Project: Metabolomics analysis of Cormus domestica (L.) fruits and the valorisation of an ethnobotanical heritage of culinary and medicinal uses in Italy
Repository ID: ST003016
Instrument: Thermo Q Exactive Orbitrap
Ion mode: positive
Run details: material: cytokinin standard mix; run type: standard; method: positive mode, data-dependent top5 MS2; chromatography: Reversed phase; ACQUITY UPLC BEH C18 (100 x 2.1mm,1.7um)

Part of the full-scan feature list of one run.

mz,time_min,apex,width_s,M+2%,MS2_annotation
165.0606,13.01,1.9e7,88,16,
220.9343,13.01,9.9e6,108,-,
152.9469,13.01,6.3e6,96,-,
171.0989,13.01,3.4e6,124,-,
350.8921,13.01,1.8e6,11,-,
617.5112,13.01,1.7e6,4,-,
133.0344,13.02,1.1e8,9,18,
101.0082,13.02,1.6e7,58,-,
130.9874,13.02,5.6e6,20,-,
105.0396,13.02,5.4e6,74,-,
119.0188,13.02,4.0e6,58,-,
282.9048,13.02,2.9e6,8,-,
102.0090,13.02,2.0e6,56,-,
116.9858,13.03,3.1e8,5,-,
172.9786,13.03,1.3e8,5,-,
142.0348,13.03,7.0e6,87,17,
246.9436,13.03,5.5e6,9,-,
161.0293,13.03,3.9e6,68,-,
214.9172,13.03,2.2e6,9,-,
163.9873,13.04,1.1e7,67,-,
265.0229,13.04,4.0e6,16,-,
162.9913,13.04,3.0e6,6,-,
145.9539,13.04,2.4e6,4,-,
134.0352,13.06,1.4e7,69,-,
102.9701,13.06,6.1e6,17,-,
88.9908,13.06,5.8e6,16,-,
278.9700,13.06,2.1e6,10,-,
149.0120,13.07,3.7e8,16,1,
116.9858,13.07,3.5e8,3,1,
134.9963,13.07,3.5e7,17,-,
181.0381,13.07,2.3e7,16,-,
158.0123,13.07,2.2e7,15,-,
103.0065,13.07,2.1e7,16,-,
125.9861,13.07,1.9e7,8,-,
177.0068,13.07,1.5e7,15,-,
167.0225,13.07,1.2e7,16,-,
153.0048,13.07,9.9e6,16,-,
121.0170,13.07,8.0e6,17,-,
70.9803,13.07,7.6e6,15,-,
121.9870,13.07,5.7e6,17,-,
131.9612,13.07,4.6e6,34,-,
643.5267,13.07,4.2e6,5,-,
244.9009,13.07,3.7e6,102,-,
119.0552,13.07,3.6e6,66,-,
306.8713,13.07,3.2e6,11,52,
199.0109,13.07,2.9e6,13,-,
246.8978,13.07,2.0e6,110,-,
143.9966,13.07,1.9e6,13,-,
117.9819,13.07,1.6e6,21,-,
172.9786,13.08,2.5e8,3,-,
84.9596,13.08,5.9e7,3,-,
166.9847,13.08,2.3e7,16,39,
302.9364,13.08,1.0e7,10,-,
129.9795,13.08,9.5e6,15,-,
177.9805,13.08,9.2e6,16,-,
304.9333,13.08,5.8e6,10,65,
162.9914,13.08,3.0e6,11,-,
175.9849,13.09,2.4e7,16,-,
120.9791,13.09,2.1e7,16,32,
134.9584,13.09,4.8e6,16,-,
131.9750,13.09,3.6e6,15,-,
149.0182,13.09,2.1e6,9,-,
127.9639,13.09,1.9e6,12,-,
116.9900,13.09,1.9e6,10,-,
242.8797,13.09,1.7e6,10,-,
270.9102,13.11,2.2e7,10,54,
143.9502,13.11,8.4e6,13,28,
274.9058,13.11,7.7e6,10,-,
143.9588,13.11,5.9e6,15,-,
238.8837,13.11,4.7e6,8,-,
192.0082,13.11,4.4e6,13,-,
205.9875,13.11,4.0e6,14,-,
132.9827,13.11,2.7e6,17,-,
240.8806,13.11,2.4e6,9,-,
191.0225,13.11,2.4e6,14,-,
123.9825,13.11,2.3e6,16,-,
172.9863,13.11,2.0e6,7,-,
172.9708,13.11,1.8e6,10,-,
334.8941,13.11,1.7e6,11,-,
140.9523,13.12,1.1e8,13,56,
144.9480,13.12,3.9e7,13,-,
149.9526,13.12,2.2e7,13,-,
151.9495,13.12,1.3e7,12,64,
330.8980,13.12,9.1e6,11,42,
130.9875,13.12,7.9e6,9,-,
160.9597,13.12,5.3e6,13,-,
159.9820,13.12,4.1e6,13,-,
296.8736,13.12,4.0e6,9,-,
184.9853,13.12,2.9e6,15,-,
294.8767,13.12,2.9e6,11,-,
168.9472,13.12,2.7e6,12,-,
116.1069,13.12,2.7e6,29,-,
429.2398,13.12,2.3e6,15,-,
108.9259,13.12,2.1e6,12,-,
317.1147,13.12,1.6e6,13,-,
162.0054,13.12,1.6e6,15,-,
172.9786,13.13,2.8e8,9,59,
176.9742,13.13,1.0e8,13,-,
183.9757,13.13,1.9e7,13,72,
326.9029,13.13,1.1e7,11,105,
200.9733,13.13,6.7e6,12,-,
98.9594,13.13,4.1e6,13,74,
202.9702,13.13,4.0e6,12,65,
298.8716,13.13,2.7e6,10,-,
149.0232,13.13,2.6e6,15,-,
105.9628,13.13,2.5e6,12,-,
207.0015,13.13,2.3e6,12,-,
128.9887,13.13,2.0e6,12,-,
259.0662,13.13,1.9e6,15,-,
318.9087,13.13,1.9e6,11,-,
262.9159,13.13,1.9e6,13,-,
181.9788,13.14,3.3e7,13,-,
96.9625,13.14,5.6e6,13,-,
155.0291,13.14,4.9e6,10,-,
205.0048,13.14,3.9e6,12,-,
162.9585,13.14,3.7e6,12,-,
178.9746,13.14,3.6e6,12,-,
647.4582,13.14,2.4e6,4,-,
286.8825,13.14,2.2e6,9,-,
118.9636,13.14,2.0e6,15,-,
136.9539,13.14,1.8e6,17,-,
127.0344,13.16,3.8e6,10,-,
102.0993,13.16,2.3e6,135,-,
153.0700,13.17,1.7e7,7,-,
139.0544,13.17,1.1e7,14,49,
149.0024,13.17,5.3e6,9,-,
177.9773,13.17,2.6e6,13,-,
135.0230,13.17,2.5e6,13,-,
288.9894,13.17,1.9e6,11,-,
209.0003,13.17,1.6e6,12,-,
181.0286,13.18,4.0e6,12,-,
167.0493,13.18,3.3e6,7,-,
172.9716,13.18,2.0e6,5,-,
87.0804,13.19,7.1e7,31,-,C5H11O+
101.0960,13.19,3.1e7,140,-,C6H13O+
75.0440,13.21,1.5e7,75,-,
130.9875,13.22,4.7e6,8,-,
172.9870,13.22,1.7e6,8,-,
73.0647,13.24,9.1e6,19,-,
216.9993,13.24,7.0e6,5,-,
162.9497,13.24,7.0e6,5,88,
249.0255,13.24,3.4e6,5,-,
166.9456,13.24,2.3e6,5,-,
214.9893,13.24,2.2e6,4,-,
130.9235,13.24,2.2e6,5,-,
132.9204,13.24,2.1e6,5,-,
166.0020,13.24,1.6e6,5,-,
154.9554,13.26,2.5e6,4,-,
126.9813,13.30,7.8e7,8,45,
171.9790,13.30,2.9e7,8,45,
135.9817,13.30,2.7e7,9,42,
144.9820,13.30,1.5e7,9,46,
139.9527,13.30,1.5e7,9,-,
94.9551,13.30,9.5e6,9,-,
141.9510,13.30,6.8e6,9,-,
96.9533,13.30,4.2e6,8,-,
180.9792,13.30,3.7e6,9,-,
269.9106,13.30,3.5e6,8,-,
103.9554,13.30,2.9e6,13,-,
160.0054,13.30,2.9e6,22,-,
143.9986,13.30,2.2e6,11,-,
182.9775,13.30,2.0e6,9,-,
130.9628,13.30,2.0e6,27,-,
164.9844,13.31,6.4e7,22,1,
118.9789,13.31,3.6e7,24,-,
132.9581,13.31,3.1e7,28,-,
151.0051,13.31,2.1e7,20,-,
173.9847,13.31,1.5e7,27,-,
162.9888,13.31,3.6e6,12,-,
114.9639,13.31,3.1e6,18,-,
112.9657,13.32,6.5e6,17,-,
127.9792,13.32,5.7e6,37,-,
148.9531,13.32,3.3e6,17,-,
140.0680,13.32,2.1e6,18,-,
157.9633,13.32,2.1e6,25,-,
153.0336,13.33,3.1e6,26,-,
157.9776,13.33,1.9e6,16,-,
125.0388,13.35,1.1e7,22,-,
136.9894,13.39,1.1e7,20,-,
182.0233,13.39,1.6e6,13,-,
196.0027,13.44,9.5e6,19,-,
145.9897,13.44,2.0e6,36,-,
150.9687,13.47,7.8e6,54,-,
163.9765,13.48,2.9e7,38,-,
173.0287,13.48,1.7e7,31,7,
171.0333,13.48,1.8e6,33,-,
172.0324,13.48,1.7e6,32,-,
104.9633,13.58,7.4e6,39,-,
122.9738,13.58,2.1e6,38,-,
161.9811,13.58,1.7e6,41,-,
120.9807,14.14,1.9e6,44,-,
125.9861,14.49,1.6e6,4,-,
